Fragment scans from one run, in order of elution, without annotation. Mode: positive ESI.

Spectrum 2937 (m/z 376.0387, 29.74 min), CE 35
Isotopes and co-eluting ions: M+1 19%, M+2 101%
307.969 = 100

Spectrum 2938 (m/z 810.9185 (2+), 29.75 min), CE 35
308.178 = 5
421.237 = 2
439.279 = 2
456.201 = 3
538.275 = 3
555.389 = 3
665.890 = 16
666.511 = 11
671.563 = 3
679.862 = 58
680.526 = 41
722.682 = 25
727.742 = 8
728.584 = 3
736.329 = 100
736.950 = 85
788.197 = 34
792.945 = 7
793.624 = 12
801.617 = 5
994.467 = 8
995.491 = 3
1065.482 = 13
1066.536 = 6
1136.474 = 2
1164.538 = 31
1165.581 = 16
1166.611 = 3
1221.542 = 13
1222.569 = 8

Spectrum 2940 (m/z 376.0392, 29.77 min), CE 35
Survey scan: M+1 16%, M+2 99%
307.987 = 100

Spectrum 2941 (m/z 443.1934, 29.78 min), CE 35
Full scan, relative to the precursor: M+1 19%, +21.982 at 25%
219.175 = 7
259.091 = 4
261.112 = 8
263.119 = 31
281.250 = 80
287.123 = 10
289.112 = 4
295.078 = 7
301.052 = 5
303.208 = 6
305.155 = 7
311.343 = 4
317.175 = 11
323.064 = 12
325.337 = 5
329.172 = 5
341.136 = 11
343.183 = 6
349.150 = 4
353.033 = 18
355.191 = 8
357.246 = 19
361.772 = 9
369.364 = 10
371.080 = 7
381.275 = 16
383.268 = 19
385.311 = 17
397.189 = 25
399.237 = 100
401.259 = 4
407.258 = 11
413.270 = 8
425.198 = 88
426.910 = 6
433.530 = 8

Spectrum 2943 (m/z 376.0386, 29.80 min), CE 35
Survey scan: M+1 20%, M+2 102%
307.968 = 100

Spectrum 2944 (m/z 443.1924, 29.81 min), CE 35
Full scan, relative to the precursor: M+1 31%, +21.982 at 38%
239.059 = 12
259.208 = 8
263.221 = 47
277.055 = 7
281.234 = 90
287.207 = 22
295.144 = 9
301.158 = 8
305.151 = 10
317.046 = 9
323.182 = 11
324.900 = 10
329.327 = 7
335.201 = 7
341.075 = 12
343.273 = 6
349.768 = 6
353.034 = 15
356.699 = 7
357.347 = 14
369.348 = 13
371.249 = 12
373.122 = 13
376.968 = 8
381.345 = 17
383.228 = 30
385.233 = 34
387.034 = 6
397.205 = 24
398.362 = 15
399.235 = 100
412.986 = 6
415.081 = 8
419.367 = 5
425.235 = 86
434.259 = 13

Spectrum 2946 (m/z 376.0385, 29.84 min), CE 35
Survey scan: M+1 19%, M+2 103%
307.986 = 100

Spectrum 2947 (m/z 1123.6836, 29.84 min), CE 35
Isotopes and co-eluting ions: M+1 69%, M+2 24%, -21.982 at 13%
863.423 = 3
994.571 = 8
1037.663 = 5
1065.650 = 100
1066.577 = 4
1095.628 = 4
1105.661 = 24

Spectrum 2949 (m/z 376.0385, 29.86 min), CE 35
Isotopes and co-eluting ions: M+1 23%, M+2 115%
307.982 = 100

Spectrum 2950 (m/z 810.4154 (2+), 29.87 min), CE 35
308.119 = 3
439.208 = 2
666.045 = 15
666.887 = 3
679.797 = 33
680.461 = 29
722.355 = 10
723.051 = 8
727.679 = 4
736.580 = 100
737.445 = 9
788.132 = 21
793.153 = 9
794.043 = 3
801.639 = 4
994.405 = 4
1065.514 = 8
1066.606 = 4
1164.518 = 19
1165.531 = 10
1166.501 = 2
1221.545 = 8
1222.574 = 5

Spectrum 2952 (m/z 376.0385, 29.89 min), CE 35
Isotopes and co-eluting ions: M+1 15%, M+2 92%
307.989 = 100

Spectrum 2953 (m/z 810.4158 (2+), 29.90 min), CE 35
308.171 = 4
439.081 = 3
456.160 = 3
538.221 = 2
626.244 = 2
665.878 = 15
666.534 = 10
671.184 = 2
679.827 = 45
680.467 = 40
722.656 = 21
727.700 = 7
728.413 = 3
736.358 = 100
737.006 = 69
788.087 = 26
788.922 = 4
792.862 = 6
793.625 = 12
801.644 = 5
994.557 = 6
995.443 = 3
1065.481 = 13
1066.520 = 5
1164.522 = 25
1165.562 = 16
1166.561 = 3
1221.532 = 13
1222.600 = 8

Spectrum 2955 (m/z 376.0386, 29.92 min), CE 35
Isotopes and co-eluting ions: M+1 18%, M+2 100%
307.997 = 100

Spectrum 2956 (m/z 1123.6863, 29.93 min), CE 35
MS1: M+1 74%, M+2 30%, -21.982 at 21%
994.556 = 7
1037.582 = 4
1065.597 = 100
1066.678 = 4
1095.623 = 3
1105.655 = 24

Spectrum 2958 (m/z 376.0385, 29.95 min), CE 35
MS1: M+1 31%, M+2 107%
307.968 = 100

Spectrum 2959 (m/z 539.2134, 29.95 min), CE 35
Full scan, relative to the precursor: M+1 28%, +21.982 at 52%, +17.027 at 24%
243.174 = 10
289.189 = 9
311.145 = 9
317.123 = 8
333.209 = 9
345.338 = 44
348.982 = 18
354.965 = 12
369.348 = 7
372.417 = 8
377.141 = 33
387.147 = 23
391.119 = 100
405.742 = 8
407.224 = 8
409.147 = 71
417.482 = 18
426.447 = 17
433.291 = 9
434.966 = 16
435.695 = 24
446.424 = 12
451.224 = 15
453.209 = 11
457.393 = 13
479.238 = 13
481.301 = 14
491.331 = 8
493.219 = 25
495.235 = 13
503.251 = 9
508.498 = 7
509.311 = 10
511.043 = 9
521.301 = 49
529.924 = 15

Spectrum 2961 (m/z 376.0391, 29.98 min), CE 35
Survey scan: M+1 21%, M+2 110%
307.993 = 100

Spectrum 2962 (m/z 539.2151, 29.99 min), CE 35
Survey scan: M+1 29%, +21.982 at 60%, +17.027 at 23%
225.069 = 8
289.315 = 8
333.003 = 18
345.052 = 25
345.656 = 44
349.270 = 12
350.282 = 62
353.403 = 15
354.433 = 9
355.265 = 11
365.349 = 16
377.248 = 44
387.220 = 24
391.155 = 100
409.172 = 47
417.426 = 62
426.442 = 64
435.496 = 54
448.885 = 17
451.187 = 31
453.393 = 19
457.502 = 28
458.198 = 11
463.410 = 11
465.320 = 15
477.001 = 17
479.404 = 15
481.351 = 11
493.251 = 32
495.115 = 26
508.597 = 18
509.255 = 15
511.501 = 10
521.210 = 86
529.661 = 26
530.334 = 18

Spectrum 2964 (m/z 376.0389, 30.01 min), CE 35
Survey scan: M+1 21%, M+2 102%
307.983 = 100

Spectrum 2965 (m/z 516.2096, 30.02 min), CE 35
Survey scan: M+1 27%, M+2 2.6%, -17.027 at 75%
152.974 = 5
171.061 = 9
279.049 = 6
297.071 = 6
314.935 = 100
317.365 = 4
346.348 = 6
359.185 = 6
364.289 = 3
365.031 = 4
369.071 = 4
384.176 = 9
385.329 = 5
393.113 = 6
394.234 = 12
397.316 = 3
403.964 = 7
413.183 = 5
431.195 = 5
435.003 = 11
439.433 = 6
441.003 = 5
442.226 = 4
456.393 = 6
462.795 = 4
470.276 = 5
480.316 = 4
481.138 = 10
484.352 = 6
493.312 = 6
498.574 = 80
499.337 = 8
500.251 = 7
504.332 = 4
505.327 = 4
507.033 = 22

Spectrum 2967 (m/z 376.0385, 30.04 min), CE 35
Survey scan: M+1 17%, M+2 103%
307.978 = 100

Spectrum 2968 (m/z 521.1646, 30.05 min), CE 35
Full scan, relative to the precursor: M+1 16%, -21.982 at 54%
175.079 = 5
185.012 = 5
207.173 = 22
337.166 = 100
338.082 = 3
341.141 = 4
351.257 = 4
355.141 = 11
359.211 = 3
369.133 = 13
461.248 = 3
477.327 = 3
503.119 = 8
511.573 = 3

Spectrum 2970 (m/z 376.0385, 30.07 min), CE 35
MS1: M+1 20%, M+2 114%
307.949 = 100

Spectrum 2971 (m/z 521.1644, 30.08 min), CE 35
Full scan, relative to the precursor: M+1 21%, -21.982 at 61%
174.970 = 6
185.122 = 6
207.165 = 21
337.091 = 100
338.161 = 6
341.353 = 3
351.296 = 6
355.160 = 12
359.258 = 3
369.315 = 12
461.161 = 3
474.994 = 3
477.351 = 3
503.222 = 12
511.905 = 5

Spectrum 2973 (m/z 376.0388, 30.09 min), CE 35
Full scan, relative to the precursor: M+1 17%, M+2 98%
307.984 = 100

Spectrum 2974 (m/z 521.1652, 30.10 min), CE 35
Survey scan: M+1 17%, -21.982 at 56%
175.132 = 4
185.089 = 4
207.143 = 28
333.208 = 2
337.106 = 100
338.216 = 4
351.265 = 7
355.107 = 11
359.169 = 6
369.181 = 12
433.498 = 2
442.877 = 3
461.160 = 5
463.203 = 2
477.228 = 3
503.140 = 18
511.898 = 4

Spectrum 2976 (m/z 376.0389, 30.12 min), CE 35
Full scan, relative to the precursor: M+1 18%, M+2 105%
307.952 = 100

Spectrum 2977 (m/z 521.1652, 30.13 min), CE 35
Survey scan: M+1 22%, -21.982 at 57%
167.169 = 2
174.969 = 4
185.119 = 7
205.130 = 4
207.142 = 24
279.028 = 3
333.201 = 2
337.148 = 100
338.161 = 4
341.295 = 2
351.247 = 12
353.155 = 2
355.143 = 20
359.357 = 6
363.771 = 4
369.132 = 9
397.346 = 2
433.448 = 4
461.195 = 14
477.436 = 3
503.127 = 23
504.331 = 4
512.122 = 2

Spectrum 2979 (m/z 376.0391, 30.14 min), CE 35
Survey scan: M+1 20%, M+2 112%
307.977 = 100

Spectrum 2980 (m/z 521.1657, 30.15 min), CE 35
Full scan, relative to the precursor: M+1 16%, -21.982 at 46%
175.071 = 7
185.144 = 4
205.101 = 8
207.070 = 22
293.221 = 7
307.134 = 4
314.905 = 2
333.179 = 5
337.070 = 100
338.287 = 5
339.238 = 3
341.292 = 4
351.189 = 18
355.156 = 26
359.340 = 15
369.258 = 13
407.299 = 3
431.269 = 3
433.702 = 3
443.047 = 3
446.290 = 4
458.653 = 3
461.197 = 14
475.357 = 6
477.390 = 6
484.826 = 3
491.166 = 8
493.119 = 2
503.127 = 37
511.683 = 7
512.299 = 4

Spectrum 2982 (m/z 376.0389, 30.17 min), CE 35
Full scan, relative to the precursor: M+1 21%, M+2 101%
307.988 = 100

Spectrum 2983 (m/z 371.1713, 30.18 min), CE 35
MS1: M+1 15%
203.121 = 11
209.108 = 100

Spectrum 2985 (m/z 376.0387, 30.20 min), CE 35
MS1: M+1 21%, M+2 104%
307.967 = 100

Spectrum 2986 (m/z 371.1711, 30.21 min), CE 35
201.043 = 3
203.071 = 19
209.149 = 100
353.174 = 2

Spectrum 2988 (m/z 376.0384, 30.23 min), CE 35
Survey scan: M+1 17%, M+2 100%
307.974 = 100

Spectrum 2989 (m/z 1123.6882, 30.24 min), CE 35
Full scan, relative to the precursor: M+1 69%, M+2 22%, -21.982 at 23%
863.632 = 2
994.581 = 7
1037.613 = 4
1065.602 = 100
1066.614 = 4
1095.686 = 4
1105.653 = 24

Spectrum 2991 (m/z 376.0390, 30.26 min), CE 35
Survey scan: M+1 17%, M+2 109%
308.002 = 100

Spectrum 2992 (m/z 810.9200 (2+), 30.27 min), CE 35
308.225 = 3
456.231 = 2
665.868 = 9
666.508 = 8
679.816 = 30
680.477 = 26
722.356 = 9
723.043 = 7
727.663 = 4
736.587 = 100
737.437 = 8
787.889 = 11
788.527 = 8
792.759 = 3
793.632 = 7
801.648 = 3
994.446 = 4
1065.450 = 7
1066.530 = 3
1164.512 = 18
1165.556 = 10
1221.514 = 7
1222.606 = 5

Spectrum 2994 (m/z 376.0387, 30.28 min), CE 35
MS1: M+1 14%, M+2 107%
307.958 = 100

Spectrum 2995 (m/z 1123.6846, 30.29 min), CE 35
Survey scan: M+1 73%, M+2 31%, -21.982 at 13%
863.491 = 2
994.585 = 7
1037.615 = 4
1065.602 = 100
1066.609 = 3
1095.613 = 4
1105.630 = 25

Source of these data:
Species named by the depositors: Eucalyptus camaldulensis
MS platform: LTQ-FT (Thermo Fisher Scientific)
This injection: tissue: leaf; isolate: KDRI2022_SE32_EC0001; organism: Eucalyptus camaldulensis
Data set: Eucalyptus camaldulensis leaf metabolite analysis
